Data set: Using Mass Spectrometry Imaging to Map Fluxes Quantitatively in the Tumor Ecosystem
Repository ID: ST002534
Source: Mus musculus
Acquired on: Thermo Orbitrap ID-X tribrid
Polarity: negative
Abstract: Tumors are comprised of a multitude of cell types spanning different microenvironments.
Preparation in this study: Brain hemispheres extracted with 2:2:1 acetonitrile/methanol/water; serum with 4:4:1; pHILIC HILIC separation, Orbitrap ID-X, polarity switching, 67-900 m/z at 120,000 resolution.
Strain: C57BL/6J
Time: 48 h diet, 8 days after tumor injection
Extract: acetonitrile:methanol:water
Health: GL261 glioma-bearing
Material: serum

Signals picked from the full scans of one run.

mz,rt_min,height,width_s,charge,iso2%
445.332,0.67,9.9e4,8,-,-
501.394,0.67,9.2e4,8,-,-
449.364,0.67,8.3e4,8,-,-
529.427,0.67,6.4e4,8,-,-
556.446,0.67,5.7e4,8,-,-
475.379,0.67,5.0e4,8,-,-
345.244,0.71,1.5e5,12,-,-
265.217,0.71,1.4e5,10,-,-
311.296,0.71,1.4e5,8,-,-
583.256,0.71,1.2e5,8,-,-
178.880,0.71,9.7e4,16,-,-
355.264,0.71,8.4e4,10,-,-
237.186,0.71,7.4e4,14,-,-
473.364,0.71,6.9e4,8,-,-
279.085,0.71,6.3e4,10,-,-
365.343,0.71,6.1e4,10,-,-
70.563,0.71,5.9e4,14,-,-
311.168,0.71,5.8e4,10,-,-
70.059,0.71,4.9e4,10,-,-
260.241,0.74,1.5e5,10,-,-
239.201,0.74,1.4e5,10,-,-
213.186,0.74,1.4e5,10,-,-
234.225,0.74,1.3e5,10,-,-
233.222,0.74,1.3e5,12,-,-
70.564,0.74,1.2e5,8,-,-
283.276,0.74,1.1e5,8,-,-
539.505,0.74,9.2e4,8,-,-
347.259,0.74,8.9e4,10,-,-
566.524,0.74,8.7e4,8,-,-
505.425,0.74,8.3e4,10,-,-
291.196,0.74,8.2e4,10,-,-
70.817,0.74,7.6e4,10,-,-
69.305,0.74,6.8e4,10,-,-
313.079,0.74,5.6e4,8,-,-
69.305,0.74,4.1e4,8,-,-
209.119,0.77,1.4e5,8,-,-
299.259,0.77,1.3e5,12,-,-
209.118,0.77,1.3e5,8,-,-
292.296,0.77,1.2e5,18,-,-
279.253,0.77,1.2e5,10,-,-
498.290,0.77,1.2e5,10,-,-
238.239,0.77,1.1e5,10,-,-
255.250,0.77,1.1e5,10,-,-
165.041,0.77,1.1e5,12,-,-
251.129,0.77,1.0e5,8,-,-
255.198,0.77,9.8e4,12,-,-
281.226,0.77,8.7e4,12,-,-
281.268,0.77,8.6e4,12,-,-
185.154,0.77,8.4e4,16,-,-
240.245,0.77,7.9e4,8,-,-
263.165,0.77,7.8e4,10,-,-
220.147,0.77,6.7e4,16,-,-
258.234,0.77,6.6e4,12,-,-
873.598,0.77,6.4e4,16,-,-
236.107,0.77,6.1e4,12,-,-
209.154,0.77,5.7e4,10,-,-
622.300,0.77,5.1e4,12,-,-
183.139,0.80,1.5e5,8,-,-
695.454,0.80,1.5e5,10,-,-
693.438,0.80,1.4e5,8,-,-
185.118,0.80,1.4e5,16,-,-
309.207,0.80,1.3e5,8,-,-
867.560,0.80,1.2e5,10,1,88
349.239,0.80,1.1e5,8,-,-
167.108,0.80,1.1e5,12,-,-
842.556,0.80,1.0e5,10,1,-
281.176,0.80,8.6e4,12,-,-
844.567,0.80,8.5e4,12,-,-
223.028,0.80,8.2e4,10,-,-
307.064,0.80,6.8e4,10,-,-
154.100,0.80,5.5e4,8,-,-
833.610,0.80,4.4e4,12,-,-
830.596,0.80,4.3e4,10,-,-
860.634,0.80,4.2e4,8,-,-
459.203,0.80,3.7e4,10,-,-
119.050,0.83,1.3e5,10,-,-
846.588,0.83,1.3e5,10,-,-
866.556,0.83,1.1e5,12,-,-
845.570,0.83,1.0e5,8,-,-
198.113,0.83,9.0e4,6,-,-
219.103,0.83,6.8e4,10,-,-
619.289,0.83,6.5e4,12,-,-
281.178,0.83,6.4e4,12,-,-
205.159,0.83,5.9e4,12,-,-
200.129,0.83,5.9e4,8,-,-
133.066,0.83,5.1e4,10,-,-
832.605,0.83,4.8e4,10,-,-
173.118,0.83,3.7e4,14,-,-
229.144,0.87,6.9e4,10,-,-
431.211,0.87,4.6e4,10,-,-
391.285,0.87,2.6e4,12,-,-
182.045,0.90,9.5e4,6,-,-
763.562,0.90,4.4e4,16,1,-
149.061,0.93,1.5e5,8,-,-
365.233,0.93,1.4e5,14,1,-
163.040,0.93,9.2e4,8,-,-
525.282,0.93,5.6e4,14,-,-
603.421,0.93,4.2e4,12,-,-
184.961,0.93,4.2e4,10,-,-
269.175,0.93,3.7e4,8,-,-
187.097,0.93,3.5e4,20,-,-
480.348,0.93,1.6e4,14,-,-
631.336,0.96,1.4e5,16,1,20
592.383,0.96,1.1e5,14,-,-
202.108,0.96,1.0e5,8,-,-
593.387,0.96,9.9e4,14,-,-
600.411,0.96,9.7e4,14,-,-
597.400,0.96,9.6e4,14,-,-
598.404,0.96,9.3e4,14,-,-
524.278,0.96,7.8e4,16,-,-
500.278,0.96,7.3e4,14,-,-
279.160,0.96,5.7e4,8,-,-
527.288,0.96,5.2e4,14,-,-
343.191,0.96,4.4e4,12,-,-
237.124,0.96,4.4e4,12,-,-
501.282,0.96,4.3e4,12,-,-
162.903,0.96,4.2e4,10,-,-
214.108,0.96,3.1e4,10,-,-
83.025,0.96,3.1e4,14,-,-
459.252,0.96,2.2e4,10,-,-
578.346,1.00,1.3e5,12,1,25
591.380,1.00,1.3e5,12,-,-
433.236,1.00,1.1e5,12,1,20
599.407,1.00,9.9e4,14,-,-
594.391,1.00,9.0e4,14,-,-
128.084,1.00,8.9e4,8,-,-
476.278,1.00,8.7e4,12,1,-
595.394,1.00,8.6e4,14,-,-
601.414,1.00,8.5e4,12,1,-
630.333,1.00,7.9e4,14,-,-
435.252,1.00,7.1e4,12,1,-
582.378,1.00,6.6e4,14,1,-
216.123,1.00,6.1e4,8,-,-
437.267,1.00,5.7e4,12,-,-
436.246,1.00,5.5e4,12,-,-
585.387,1.00,5.1e4,14,1,-
543.341,1.00,4.6e4,10,-,-
526.285,1.00,4.3e4,14,-,-
494.325,1.00,4.2e4,8,-,-
438.262,1.00,4.1e4,12,-,-
452.278,1.00,4.0e4,8,-,-
107.050,1.00,4.0e4,12,-,-
564.330,1.00,3.9e4,10,-,-
479.287,1.00,3.7e4,8,-,-
96.960,1.00,3.7e4,8,-,-
440.277,1.00,3.7e4,12,-,-
561.369,1.00,3.3e4,8,-,-
503.288,1.00,3.3e4,14,-,-
602.346,1.00,3.3e4,8,1,-
565.383,1.00,3.1e4,10,-,-
579.313,1.00,2.7e4,12,-,-
389.197,1.00,2.6e4,8,-,-
416.259,1.00,2.5e4,12,-,-
146.909,1.00,2.5e4,16,-,-
497.335,1.00,2.5e4,8,-,-
143.071,1.00,2.5e4,8,-,-
421.276,1.00,2.4e4,8,-,-
573.352,1.00,2.3e4,12,-,-
405.228,1.00,2.3e4,8,-,-
602.310,1.00,2.1e4,10,-,-
311.168,1.00,2.0e4,10,-,-
457.236,1.00,1.9e4,8,-,-
407.280,1.03,1.5e5,10,-,-
412.246,1.03,1.4e5,12,1,-
554.310,1.03,1.1e5,10,1,-
101.061,1.03,1.1e5,8,-,-
596.397,1.03,1.1e5,14,-,-
411.242,1.03,7.3e4,10,-,-
540.331,1.03,7.2e4,10,1,-
581.356,1.03,5.9e4,12,-,-
171.102,1.03,5.6e4,18,-,-
578.310,1.03,4.4e4,12,-,-
182.988,1.03,4.0e4,31,-,-
584.384,1.03,3.9e4,12,-,-
528.293,1.03,3.8e4,14,-,-
560.366,1.03,3.5e4,10,-,-
415.256,1.03,3.3e4,8,-,-
377.196,1.03,2.9e4,10,-,-
188.986,1.03,2.8e4,12,-,-
569.396,1.03,2.5e4,8,-,-
480.309,1.03,2.4e4,12,-,-
185.082,1.03,2.3e4,14,-,-
180.878,1.03,2.1e4,10,-,-
215.092,1.03,1.4e4,8,-,-
481.313,1.03,1.4e4,14,-,-
85.029,1.06,1.3e5,12,-,-
267.124,1.06,1.2e5,10,-,-
121.029,1.06,1.0e5,8,-,-
227.128,1.06,9.1e4,10,-,-
227.130,1.06,6.5e4,10,-,-
148.906,1.06,5.6e4,10,-,-
83.025,1.06,5.6e4,12,-,-
378.241,1.06,5.6e4,6,-,-
87.045,1.06,4.9e4,10,-,-
225.160,1.06,4.9e4,6,-,-
73.029,1.06,4.7e4,8,-,-
598.373,1.06,2.3e4,8,-,-
114.937,1.09,1.4e5,8,-,-
103.042,1.09,1.1e5,14,-,-
90.019,1.09,5.6e4,6,-,-
